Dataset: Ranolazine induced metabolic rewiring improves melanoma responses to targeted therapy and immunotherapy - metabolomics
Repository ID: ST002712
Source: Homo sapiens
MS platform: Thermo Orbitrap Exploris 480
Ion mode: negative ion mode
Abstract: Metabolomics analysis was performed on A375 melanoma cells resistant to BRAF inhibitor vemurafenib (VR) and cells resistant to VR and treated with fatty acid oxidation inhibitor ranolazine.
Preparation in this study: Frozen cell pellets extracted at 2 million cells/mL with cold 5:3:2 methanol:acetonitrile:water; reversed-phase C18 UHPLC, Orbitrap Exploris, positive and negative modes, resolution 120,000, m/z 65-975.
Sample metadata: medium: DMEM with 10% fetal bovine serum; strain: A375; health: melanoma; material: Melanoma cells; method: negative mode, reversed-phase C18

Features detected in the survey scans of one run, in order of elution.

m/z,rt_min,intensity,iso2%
375.239,2.15,2.5e5,-
459.202,2.15,1.8e5,-
169.123,2.15,1.6e5,-
119.035,2.15,1.1e5,-
404.151,2.15,1.1e5,-
379.198,2.15,5.3e4,-
677.449,2.15,5.3e4,-
389.274,2.16,6.5e5,-
705.892,2.16,1.5e5,-
361.223,2.16,1.4e5,-
384.177,2.16,1.0e5,-
367.168,2.16,9.2e4,-
331.140,2.16,7.5e4,-
864.572,2.16,7.3e4,-
569.331,2.16,5.9e4,-
315.145,2.16,5.8e4,-
457.281,2.16,5.7e4,-
222.077,2.16,5.1e5,-
377.200,2.16,1.2e5,-
387.239,2.16,1.1e5,-
479.118,2.16,9.8e4,-
355.249,2.16,9.0e4,-
433.152,2.16,8.0e4,-
324.218,2.16,7.2e4,-
369.265,2.16,6.4e4,-
223.028,2.16,5.4e4,-
307.078,2.17,2.8e5,-
114.020,2.17,9.6e4,-
449.276,2.17,7.9e4,-
143.991,2.17,6.0e4,-
269.249,2.17,7.5e4,-
167.144,2.17,7.5e4,-
404.256,2.17,7.1e4,-
159.066,2.17,6.1e4,-
239.126,2.18,3.6e5,-
225.111,2.18,2.7e5,-
378.294,2.18,2.0e5,-
565.397,2.18,1.5e5,-
515.265,2.18,1.2e5,-
631.516,2.18,1.1e5,-
